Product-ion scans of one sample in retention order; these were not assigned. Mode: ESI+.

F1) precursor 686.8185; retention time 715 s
mass=686.8186;height=100
mass=438.3009;height=4
mass=409.2767;height=4
mass=447.3064;height=4
mass=313.2073;height=4
mass=684.4577;height=3
mass=389.2641;height=3

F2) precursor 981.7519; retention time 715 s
mass=981.7483;height=100
mass=309.2881;height=5
mass=281.2560;height=5
mass=282.2616;height=4
mass=310.2907;height=3
mass=977.7977;height=2
mass=978.8051;height=1
mass=980.0454;height=1
mass=283.2618;height=1
mass=979.8061;height=1

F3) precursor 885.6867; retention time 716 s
mass=885.6891;height=100
mass=255.2403;height=9
mass=256.2411;height=7
mass=309.2935;height=6
mass=883.6699;height=6
mass=283.2734;height=5
mass=117.0969;height=5
mass=883.6326;height=4

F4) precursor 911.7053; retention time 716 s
mass=911.7049;height=100
mass=255.2396;height=4
mass=309.2886;height=3
mass=310.2917;height=3
mass=256.2420;height=2
mass=908.7535;height=1
mass=907.7518;height=1
mass=311.2945;height=1

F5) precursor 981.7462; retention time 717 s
mass=981.7482;height=100
mass=309.2878;height=4
mass=281.2559;height=4
mass=310.2917;height=3
mass=282.2582;height=2
mass=978.8044;height=1
mass=977.7949;height=1
mass=911.7061;height=1
mass=311.2925;height=1
mass=283.2686;height=1

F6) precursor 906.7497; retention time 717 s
mass=255.2402;height=100
mass=309.2883;height=93
mass=906.7495;height=27
mass=310.2916;height=20
mass=256.2432;height=17
mass=281.2559;height=11
mass=283.2713;height=11
mass=311.2965;height=3
mass=257.2448;height=2
mass=284.2774;height=2

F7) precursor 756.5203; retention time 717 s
mass=756.5206;height=100
mass=309.2892;height=26
mass=754.5400;height=4
mass=753.5118;height=4
mass=310.2905;height=3
mass=753.3090;height=3
mass=721.4919;height=3
mass=146.9858;height=3
mass=721.9927;height=2
mass=184.0892;height=2

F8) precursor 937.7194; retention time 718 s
mass=937.7206;height=100
mass=309.2887;height=5
mass=281.2549;height=3
mass=310.2896;height=3
mass=282.2600;height=2
mass=934.7764;height=2
mass=311.2962;height=1
mass=933.7725;height=1
mass=283.2616;height=1
mass=935.7791;height=1

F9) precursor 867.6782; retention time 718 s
mass=867.6765;height=100
mass=255.2386;height=3
mass=309.2875;height=2
mass=310.2907;height=2
mass=256.2417;height=2
mass=864.7230;height=1

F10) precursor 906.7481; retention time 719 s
mass=309.2885;height=100
mass=255.2390;height=94
mass=310.2907;height=22
mass=906.7457;height=22
mass=256.2413;height=18
mass=281.2550;height=13
mass=283.2722;height=12
mass=311.2928;height=4
mass=284.2795;height=3
mass=903.1346;height=3

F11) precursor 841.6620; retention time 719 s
mass=841.6600;height=100
mass=283.2721;height=4
mass=255.2391;height=3
mass=734.5118;height=3
mass=117.0936;height=2
mass=826.5768;height=2
mass=256.2471;height=2

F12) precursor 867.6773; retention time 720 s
mass=867.6766;height=100
mass=255.2396;height=3
mass=309.2876;height=2
mass=310.2907;height=2
mass=256.2437;height=1
mass=311.2963;height=1

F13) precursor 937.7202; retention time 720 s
mass=937.7202;height=100
mass=281.2559;height=3
mass=309.2882;height=3
mass=310.2913;height=2
mass=282.2590;height=2
mass=933.7667;height=1
mass=934.7715;height=1
mass=311.2914;height=1

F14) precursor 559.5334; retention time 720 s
mass=559.5337;height=100
mass=557.4560;height=11
mass=557.3817;height=5

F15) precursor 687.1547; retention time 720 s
mass=687.1547;height=100
mass=685.4756;height=3
mass=309.2850;height=3
mass=389.2644;height=3
mass=496.3457;height=3
mass=438.2950;height=2
mass=467.3232;height=2
mass=380.2589;height=2
mass=447.2972;height=2
mass=685.4157;height=2

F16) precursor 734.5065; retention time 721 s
mass=734.5074;height=100
mass=309.2875;height=22
mass=184.0780;height=15
mass=732.5430;height=5

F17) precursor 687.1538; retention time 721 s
mass=687.1529;height=100
mass=409.2737;height=5
mass=380.2602;height=3
mass=496.3439;height=3
mass=438.3045;height=3
mass=679.4720;height=3
mass=621.4378;height=3
mass=563.3967;height=3
mass=438.7994;height=3
mass=309.2878;height=3

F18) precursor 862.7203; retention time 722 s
mass=255.2393;height=100
mass=309.2881;height=97
mass=310.2913;height=20
mass=862.7213;height=19
mass=256.2430;height=18
mass=283.2718;height=13
mass=281.2545;height=10
mass=311.2936;height=3
mass=284.2766;height=3
mass=282.2600;height=2

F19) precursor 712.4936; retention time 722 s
mass=712.4946;height=100
mass=309.2882;height=17
mass=687.1498;height=4
mass=686.8254;height=3
mass=310.2901;height=3
mass=677.9709;height=2
mass=687.4841;height=2
mass=283.2756;height=2
mass=687.8291;height=2
mass=641.5395;height=2

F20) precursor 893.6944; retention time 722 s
mass=893.6927;height=100
mass=281.2553;height=3
mass=309.2884;height=2
mass=310.2926;height=2
mass=282.2601;height=2
mass=890.7482;height=1
mass=889.7447;height=1
mass=311.2932;height=1
mass=283.2620;height=1

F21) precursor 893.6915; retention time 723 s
mass=893.6914;height=100
mass=281.2556;height=3
mass=309.2873;height=3
mass=282.2583;height=2
mass=310.2906;height=2
mass=889.7396;height=1
mass=890.7405;height=1

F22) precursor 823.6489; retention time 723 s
mass=823.6481;height=100
mass=309.2870;height=1
mass=255.2388;height=1
mass=310.2891;height=1

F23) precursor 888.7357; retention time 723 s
mass=309.2871;height=100
mass=281.2552;height=99
mass=888.7373;height=27
mass=310.2906;height=21
mass=282.2595;height=20
mass=283.2642;height=3
mass=307.2708;height=3
mass=311.2941;height=3

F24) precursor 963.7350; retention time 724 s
mass=963.7352;height=100
mass=309.2857;height=4
mass=307.2733;height=3
mass=308.2751;height=3
mass=310.2911;height=2
mass=959.7864;height=1
mass=893.6926;height=1
mass=960.7844;height=1
mass=894.6953;height=1
mass=311.2970;height=1

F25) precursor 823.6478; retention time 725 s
mass=823.6480;height=100
mass=309.2861;height=1
mass=310.2915;height=1
mass=255.2383;height=1
mass=256.2424;height=1

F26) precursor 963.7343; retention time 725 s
mass=963.7351;height=100
mass=309.2871;height=4
mass=307.2720;height=4
mass=310.2906;height=3
mass=308.2745;height=3
mass=959.7850;height=1
mass=960.7870;height=1
mass=311.2966;height=1

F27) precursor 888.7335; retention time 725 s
mass=281.2549;height=100
mass=309.2867;height=97
mass=283.2710;height=30
mass=307.2713;height=26
mass=888.7372;height=24
mass=310.2914;height=20
mass=282.2570;height=14
mass=284.2717;height=6
mass=308.2766;height=6
mass=311.2893;height=2

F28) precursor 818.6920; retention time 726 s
mass=255.2388;height=100
mass=309.2869;height=97
mass=818.6923;height=21
mass=310.2901;height=19
mass=256.2422;height=14
mass=283.2734;height=10
mass=281.2552;height=9
mass=284.2728;height=5
mass=257.2484;height=3
mass=311.2967;height=2

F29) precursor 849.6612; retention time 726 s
mass=849.6646;height=100
mass=281.2560;height=1
mass=282.2583;height=1
mass=310.2908;height=1
mass=309.2879;height=1

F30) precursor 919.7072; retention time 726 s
mass=919.7078;height=100
mass=309.2871;height=3
mass=307.2719;height=2
mass=310.2912;height=2
mass=308.2770;height=2
mass=917.6852;height=1
mass=916.7643;height=1
mass=916.6621;height=1
mass=849.6666;height=1

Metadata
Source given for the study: food metagenome
Acquired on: maXis
Sample: extract: ethanol; method: C18 RP-UHPLC, positive mode, maXis Impact
Title: GFOP - Food - Plate8 normalLQ
Tags: Global FoodOmics, GFOP, food, beverage, liquid, metabolome
